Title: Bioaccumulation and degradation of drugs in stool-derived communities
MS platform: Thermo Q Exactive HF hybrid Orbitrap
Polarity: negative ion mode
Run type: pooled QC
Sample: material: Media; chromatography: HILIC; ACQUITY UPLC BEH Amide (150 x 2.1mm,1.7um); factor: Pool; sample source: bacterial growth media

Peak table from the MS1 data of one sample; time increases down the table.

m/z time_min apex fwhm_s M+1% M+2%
264.094 0.86 1.3e5 2 - -
332.059 0.86 6.5e5 5 - -
389.052 0.86 5.9e5 7 - -
425.173 0.86 4.9e5 3 - -
334.056 0.86 3.1e5 5 - -
217.065 0.86 2.2e5 5 - -
237.088 0.86 1.9e5 4 - -
361.096 0.86 1.5e5 3 - -
325.119 0.87 1.1e6 4 20 -
114.019 0.87 4.7e5 7 - -
253.083 0.87 2.9e5 5 - -
173.926 0.87 2.3e5 5 - -
123.044 0.87 2.2e5 7 - -
359.078 0.87 2.0e5 3 - -
134.046 0.88 8.7e5 4 - -
296.082 0.88 4.1e5 4 - -
129.018 0.88 3.5e5 6 - -
75.008 0.88 2.8e5 8 - -
243.081 0.88 2.7e5 3 - -
169.050 0.88 2.1e5 10 - -
160.935 0.88 1.5e5 6 - -
432.181 0.88 1.2e5 4 - -
169.061 0.88 9.1e5 4 - -
272.125 0.88 6.8e5 5 13 -
194.996 0.88 4.9e5 7 - -
182.045 0.88 4.3e5 7 - -
304.079 0.88 3.2e5 5 - -
135.010 0.88 3.0e5 4 - -
89.004 0.88 2.2e5 5 - -
143.045 0.88 2.0e5 4 - -
567.247 0.88 1.9e5 3 - -
105.016 0.88 1.7e5 3 - -
601.158 0.88 1.6e5 3 - -
241.083 0.89 1.4e6 4 - -
468.247 0.89 1.0e6 4 21 -
538.209 0.89 5.8e5 3 22 -
241.054 0.89 4.8e5 3 - -
303.131 0.89 1.6e5 5 - -
308.081 0.89 1.5e5 5 - -
85.029 0.89 1.4e5 8 - -
318.110 0.90 9.7e5 5 14 -
341.044 0.90 8.0e5 4 14 -
483.211 0.90 6.4e5 3 24 -
355.076 0.90 3.8e5 4 - -
279.093 0.90 1.5e5 3 - -
117.928 0.91 1.2e5 11 - -
272.104 0.91 1.2e6 5 17 -
277.060 0.91 7.3e5 6 - -
514.231 0.91 4.5e5 4 35 -
301.083 0.91 2.5e5 4 - -
279.057 0.91 2.4e5 5 - -
181.061 0.91 1.6e5 9 - -
242.086 0.91 1.5e5 4 - -
242.093 0.91 1.4e5 5 - -
260.104 0.92 1.2e6 5 15 -
309.109 0.92 9.8e5 6 12 -
482.262 0.92 7.5e5 4 31 -
286.141 0.92 7.0e5 8 15 -
60.280 0.92 5.1e5 5 - -
142.050 0.92 4.6e5 11 - -
182.028 0.92 3.3e5 8 - -
114.055 0.92 3.3e5 10 - -
276.055 0.92 3.3e5 15 - -
181.098 0.92 3.0e5 3 - -
99.044 0.92 3.0e5 4 - -
477.246 0.92 2.3e5 3 - -
306.110 0.92 2.0e5 3 - -
173.962 0.92 2.0e5 2 - -
273.092 0.92 1.8e5 4 - -
204.087 0.92 1.7e5 3 - -
779.293 0.92 1.4e5 3 - -
349.013 0.92 1.4e5 13 - -
323.014 0.92 1.3e5 5 - -
242.175 0.92 1.2e5 3 - -
133.013 0.92 1.2e5 4 - -
61.987 0.93 1.4e6 8 - -
275.104 0.93 1.3e6 3 - -
143.034 0.93 1.1e6 4 - -
190.076 0.93 1.1e6 2 - -
331.115 0.93 9.9e5 3 12 -
158.045 0.93 9.2e5 5 - -
186.040 0.93 8.7e5 6 - -
505.229 0.93 8.7e5 3 26 -
202.072 0.93 7.8e5 9 - -
271.095 0.93 5.3e5 3 - -
219.077 0.93 5.2e5 6 - -
287.125 0.93 5.2e5 6 - -
185.045 0.93 5.1e5 5 - -
60.279 0.93 4.9e5 5 - -
197.129 0.93 4.5e5 5 - -
242.117 0.93 4.3e5 4 - -
80.964 0.93 4.0e5 4 - -
171.946 0.93 3.8e5 5 - -
79.956 0.93 3.4e5 3 - -
247.099 0.93 3.3e5 4 - -
248.077 0.93 3.3e5 4 - -
140.035 0.93 3.2e5 8 - -
127.000 0.93 3.0e5 7 - -
198.023 0.93 2.8e5 5 - -
169.098 0.93 2.7e5 4 - -
517.231 0.93 2.7e5 3 - -
502.231 0.93 2.6e5 3 - -
410.249 0.93 2.6e5 12 - -
184.097 0.93 2.5e5 3 - -
298.177 0.93 2.4e5 6 - -
264.037 0.93 2.2e5 3 - -
386.157 0.93 2.0e5 6 - -
274.130 0.93 1.9e5 9 - -
271.039 0.93 1.8e5 3 - -
301.012 0.93 1.6e5 4 - -
181.995 0.93 1.6e5 3 - -
162.982 0.93 1.6e5 4 - -
116.043 0.93 1.4e5 3 - -
235.003 0.93 1.3e5 5 - -
191.019 0.93 1.2e6 54 - -
198.077 0.93 1.1e6 5 - -
277.096 0.93 4.8e5 6 - -
385.070 0.93 4.3e5 3 - -
159.029 0.93 4.1e5 6 - -
152.986 0.93 3.2e5 7 - -
259.001 0.93 2.8e5 12 - -
145.014 0.93 1.7e5 3 - -
206.012 0.93 1.6e5 3 - -
205.029 0.93 1.5e5 3 - -
92.006 0.93 1.5e5 3 - -
138.986 0.93 1.4e5 5 - -
289.012 0.93 1.4e5 6 - -
246.044 0.93 1.4e5 3 - -
391.184 0.93 1.3e5 3 - -
331.151 0.94 1.2e6 3 16 -
353.135 0.94 9.0e5 4 - -
245.984 0.94 6.5e5 4 - -
147.033 0.94 3.7e5 7 - -
114.024 0.94 3.7e5 3 - -
362.136 0.94 2.1e5 3 - -
201.088 0.94 1.9e5 3 - -
181.017 0.94 1.8e5 4 - -
155.034 0.94 1.7e5 7 - -
208.010 0.94 1.6e5 3 - -
444.199 0.94 1.5e5 3 - -
209.065 0.94 1.5e5 6 - -
181.050 0.95 9.0e5 5 - -
460.230 0.95 5.8e5 4 - -
316.151 0.95 4.8e5 3 - -
157.011 0.95 4.7e5 5 - -
71.013 0.95 3.6e5 4 - -
323.007 0.95 3.6e5 2 - -
229.952 0.95 3.4e5 4 - -
258.008 0.95 2.9e5 4 - -
318.137 0.95 2.4e5 2 - -
144.959 0.95 2.4e5 3 - -
217.013 0.95 1.9e5 5 - -
115.020 0.96 1.0e6 6 - -
87.008 0.96 9.1e5 6 - -
94.994 0.96 6.5e5 5 - -
156.030 0.96 5.0e5 3 - -
89.260 0.96 4.8e5 4 - -
160.061 0.96 4.5e5 5 - -
363.140 0.96 3.9e5 2 - -
408.168 0.96 3.7e5 2 - -
278.981 0.96 3.5e5 3 - -
291.008 0.96 2.8e5 5 - -
191.014 0.96 2.5e5 12 - -
122.975 0.96 2.3e5 5 - -
330.167 0.96 1.0e6 3 20 -
232.975 0.96 9.9e5 3 - -
179.055 0.96 9.8e5 3 - -
201.038 0.96 9.5e5 3 - -
172.061 0.96 8.5e5 8 - -
308.135 0.96 5.4e5 2 - -
231.967 0.96 4.7e5 3 - -
207.052 0.96 3.9e5 4 - -
245.084 0.96 3.5e5 9 - -
113.007 0.96 2.6e5 10 - -
354.139 0.96 2.3e5 3 - -
155.951 0.96 2.3e5 3 - -
281.099 0.97 1.0e6 3 - -
409.246 0.97 9.8e5 14 - -
366.177 0.97 6.6e5 2 - -
263.104 0.97 5.1e5 7 - -
241.010 0.97 4.8e5 8 - -
223.020 0.97 3.6e5 6 - -
92.995 0.97 2.9e5 35 - -
159.007 0.97 2.6e5 8 - -
146.082 0.97 2.1e5 3 - -
277.184 0.97 2.0e5 3 - -
377.157 0.97 1.7e5 2 - -
316.121 0.98 9.7e5 3 - -
332.096 0.98 6.6e5 3 - -
144.991 0.98 6.6e5 15 - -
254.080 0.98 6.6e5 4 - -
99.925 0.98 4.2e5 7 - -
112.963 0.98 2.7e5 6 - -
128.071 0.98 2.7e5 8 - -
302.065 0.98 2.5e5 3 - -
79.956 0.98 2.4e5 2 - -
305.023 0.98 2.1e5 14 - -
355.207 0.98 1.7e5 6 - -
260.970 0.98 1.1e6 4 - -
186.045 0.98 8.0e5 6 - -
